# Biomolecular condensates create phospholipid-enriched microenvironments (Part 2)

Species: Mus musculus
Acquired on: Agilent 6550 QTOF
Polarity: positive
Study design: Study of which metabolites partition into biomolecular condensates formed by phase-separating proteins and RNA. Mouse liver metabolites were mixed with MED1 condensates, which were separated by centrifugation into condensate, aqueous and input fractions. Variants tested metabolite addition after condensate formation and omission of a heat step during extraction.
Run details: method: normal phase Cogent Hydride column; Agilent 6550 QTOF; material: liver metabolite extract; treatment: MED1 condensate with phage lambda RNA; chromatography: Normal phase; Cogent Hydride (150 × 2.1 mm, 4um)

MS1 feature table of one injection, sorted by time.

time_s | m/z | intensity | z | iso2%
133 | 156.1 | 2.2e4 | - | -
133 | 381.3 | 1.7e4 | - | -
134 | 286.2 | 2.3e4 | - | -
134 | 298.3 | 1.4e4 | - | -
135 | 860.7 | 2.8e4 | - | -
135 | 300.2 | 2.4e4 | - | -
135 | 372.3 | 2.4e4 | - | -
135 | 385.3 | 1.6e4 | - | -
135 | 200.1 | 1.4e4 | - | -
136 | 113.0 | 3.3e4 | - | -
136 | 311.3 | 3.2e4 | - | -
136 | 218.1 | 1.7e4 | - | -
136 | 561.1 | 1.5e4 | - | -
138 | 614.5 | 3.3e4 | - | -
138 | 281.2 | 1.6e4 | - | -
139 | 276.2 | 2.3e4 | - | -
140 | 251.2 | 1.9e4 | - | -
140 | 249.1 | 1.4e4 | - | -
141 | 371.3 | 2.5e4 | - | -
142 | 202.1 | 2.8e4 | - | -
144 | 158.1 | 2.7e4 | - | -
144 | 300.2 | 2.6e4 | - | -
145 | 216.2 | 1.9e4 | - | -
145 | 122.1 | 1.8e4 | - | -
145 | 185.2 | 1.8e4 | - | -
150 | 658.5 | 3.3e4 | - | -
151 | 111.1 | 3.3e4 | - | -
151 | 639.1 | 1.5e4 | - | -
153 | 153.0 | 1.7e4 | - | -
155 | 475.3 | 1.9e4 | - | -
156 | 136.1 | 2.9e4 | - | -
158 | 904.7 | 2.5e4 | - | -
158 | 272.2 | 1.6e4 | - | -
161 | 790.6 | 2.1e4 | - | -
163 | 328.3 | 2.1e4 | - | -
164 | 169.1 | 1.9e4 | - | -
164 | 386.3 | 1.6e4 | - | -
165 | 260.2 | 2.5e4 | - | -
165 | 273.2 | 2.1e4 | - | -
165 | 237.2 | 2.1e4 | - | -
165 | 316.3 | 2.0e4 | - | -
165 | 267.2 | 2.0e4 | - | -
165 | 232.2 | 1.8e4 | - | -
165 | 202.1 | 1.7e4 | - | -
166 | 329.3 | 2.8e4 | - | -
166 | 702.5 | 2.6e4 | - | -
166 | 253.2 | 2.3e4 | - | -
166 | 197.1 | 2.0e4 | - | -
166 | 183.1 | 1.9e4 | - | -
166 | 637.3 | 1.9e4 | - | -
166 | 258.2 | 1.8e4 | - | -
166 | 383.3 | 1.6e4 | - | -
167 | 216.2 | 2.4e4 | - | -
167 | 185.1 | 1.8e4 | - | -
168 | 246.2 | 2.8e4 | - | -
168 | 167.1 | 2.6e4 | - | -
168 | 325.3 | 2.5e4 | - | -
168 | 259.2 | 2.2e4 | - | -
168 | 253.2 | 2.1e4 | - | -
168 | 109.1 | 1.9e4 | - | -
168 | 302.2 | 1.9e4 | - | -
169 | 151.1 | 2.9e4 | - | -
169 | 97.1 | 2.2e4 | - | -
169 | 225.2 | 2.0e4 | - | -
170 | 287.2 | 2.6e4 | - | -
170 | 276.2 | 2.4e4 | - | -
170 | 300.3 | 2.2e4 | - | -
170 | 332.2 | 2.1e4 | - | -
170 | 251.2 | 1.9e4 | - | -
170 | 388.3 | 1.8e4 | - | -
170 | 215.1 | 1.8e4 | - | -
170 | 274.2 | 1.7e4 | - | -
171 | 432.2 | 2.5e4 | - | -
171 | 286.2 | 2.2e4 | - | -
171 | 272.2 | 2.2e4 | - | -
171 | 200.1 | 1.9e4 | - | -
171 | 416.2 | 1.8e4 | - | -
171 | 318.2 | 1.8e4 | - | -
171 | 259.2 | 1.7e4 | - | -
171 | 353.3 | 1.7e4 | - | -
171 | 367.3 | 1.5e4 | - | -
172 | 270.3 | 1.7e4 | - | -
173 | 329.3 | 2.8e4 | - | -
175 | 153.1 | 2.4e4 | - | -
175 | 342.3 | 2.2e4 | - | -
175 | 211.2 | 2.0e4 | - | -
175 | 239.2 | 1.9e4 | - | -
175 | 288.2 | 1.7e4 | - | -
175 | 385.3 | 1.6e4 | - | -
175 | 386.3 | 1.5e4 | - | -
176 | 343.3 | 2.5e4 | - | -
176 | 383.4 | 1.9e4 | - | -
176 | 356.3 | 1.7e4 | - | -
176 | 229.2 | 1.6e4 | - | -
177 | 315.3 | 3.3e4 | - | -
178 | 199.2 | 2.1e4 | - | -
178 | 273.2 | 1.9e4 | - | -
180 | 697.3 | 1.8e4 | - | -
181 | 329.3 | 2.8e4 | - | -
183 | 357.3 | 2.1e4 | - | -
183 | 948.7 | 2.0e4 | - | -
184 | 834.6 | 1.5e4 | - | -
186 | 746.6 | 2.2e4 | - | -
186 | 345.1 | 1.9e4 | - | -
189 | 343.3 | 2.2e4 | - | -
190 | 301.2 | 2.7e4 | - | -
192 | 383.4 | 1.7e4 | - | -
194 | 122.1 | 1.9e4 | - | -
195 | 860.7 | 1.7e4 | - | -
196 | 266.1 | 2.8e4 | - | -
196 | 287.2 | 2.1e4 | - | -
202 | 121.1 | 3.4e4 | - | -
206 | 246.2 | 1.8e4 | - | -
207 | 266.1 | 2.1e4 | - | -
219 | 250.1 | 2.5e4 | - | -
220 | 553.2 | 2.0e4 | - | -
223 | 256.2 | 3.2e4 | - | -
223 | 129.1 | 2.7e4 | - | -
225 | 906.2 | 3.3e4 | - | -
225 | 143.1 | 2.2e4 | - | -
226 | 877.2 | 2.3e4 | - | -
226 | 341.3 | 2.2e4 | - | -
233 | 117.0 | 2.9e4 | - | -
241 | 177.1 | 3.1e4 | - | -
243 | 161.1 | 2.6e4 | - | -
244 | 264.1 | 2.8e4 | - | -
268 | 241.2 | 2.9e4 | - | -
274 | 152.1 | 3.0e4 | - | -
277 | 213.2 | 2.4e4 | - | -
283 | 213.2 | 2.2e4 | - | -
284 | 227.2 | 3.2e4 | - | -
284 | 299.3 | 2.2e4 | - | -
285 | 255.2 | 2.8e4 | - | -
286 | 342.0 | 2.7e4 | - | -
287 | 213.2 | 2.6e4 | - | -
288 | 353.2 | 2.9e4 | - | -
289 | 269.2 | 2.9e4 | - | -
289 | 609.1 | 2.5e4 | - | -
290 | 299.3 | 2.3e4 | - | -
292 | 283.2 | 2.5e4 | - | -
292 | 297.2 | 2.4e4 | - | -
292 | 121.1 | 2.4e4 | - | -
293 | 283.3 | 2.6e4 | - | -
293 | 285.2 | 2.4e4 | - | -
293 | 297.3 | 2.4e4 | - | -
294 | 61.0 | 3.1e4 | - | -
294 | 313.3 | 2.6e4 | - | -
294 | 327.3 | 2.0e4 | - | -
295 | 333.1 | 2.9e4 | - | -
295 | 271.2 | 2.3e4 | - | -
296 | 299.3 | 2.4e4 | - | -
305 | 925.2 | 2.4e4 | - | -
315 | 1441.4 | 2.2e4 | - | -
319 | 327.2 | 3.1e4 | - | -
320 | 992.2 | 3.4e4 | - | -
323 | 255.2 | 2.4e4 | - | -
326 | 346.0 | 2.3e4 | - | -
326 | 638.1 | 2.2e4 | - | -
328 | 901.2 | 2.1e4 | - | -
329 | 333.1 | 2.8e4 | - | -
334 | 270.1 | 2.8e4 | - | -
336 | 992.2 | 2.3e4 | - | -
385 | 460.1 | 3.2e4 | - | -
399 | 793.2 | 3.4e4 | - | -
399 | 418.2 | 2.6e4 | - | -
400 | 1335.3 | 3.3e4 | - | -
416 | 59.1 | 2.7e4 | - | -
443 | 453.3 | 3.4e4 | - | -
459 | 59.1 | 2.5e4 | - | -
468 | 564.4 | 2.8e4 | - | -
479 | 205.1 | 3.1e4 | - | -
489 | 608.1 | 2.8e4 | - | -
492 | 901.2 | 2.9e4 | - | -
493 | 608.4 | 2.7e4 | - | -
500 | 165.1 | 3.3e4 | - | -
500 | 136.1 | 2.8e4 | - | -
509 | 144.1 | 2.6e4 | - | -
512 | 667.1 | 3.2e4 | - | -
515 | 652.4 | 2.2e4 | - | -
515 | 145.1 | 1.8e4 | - | -
516 | 388.3 | 2.7e4 | - | -
516 | 360.2 | 2.4e4 | - | -
516 | 402.3 | 2.3e4 | - | -
517 | 546.3 | 2.8e4 | - | -
517 | 374.3 | 2.7e4 | - | -
517 | 390.2 | 2.1e4 | - | -
517 | 444.3 | 2.0e4 | - | -
528 | 371.3 | 3.1e4 | - | -
528 | 546.3 | 2.8e4 | - | -
528 | 430.3 | 1.9e4 | - | -
529 | 382.1 | 3.0e4 | - | -
529 | 322.1 | 3.0e4 | - | -
529 | 360.2 | 2.2e4 | - | -
529 | 416.3 | 2.1e4 | - | -
529 | 388.3 | 2.1e4 | - | -
530 | 374.3 | 2.5e4 | - | -
530 | 390.2 | 2.3e4 | - | -
530 | 145.1 | 2.3e4 | - | -
530 | 402.3 | 2.3e4 | - | -
530 | 391.3 | 1.9e4 | - | -
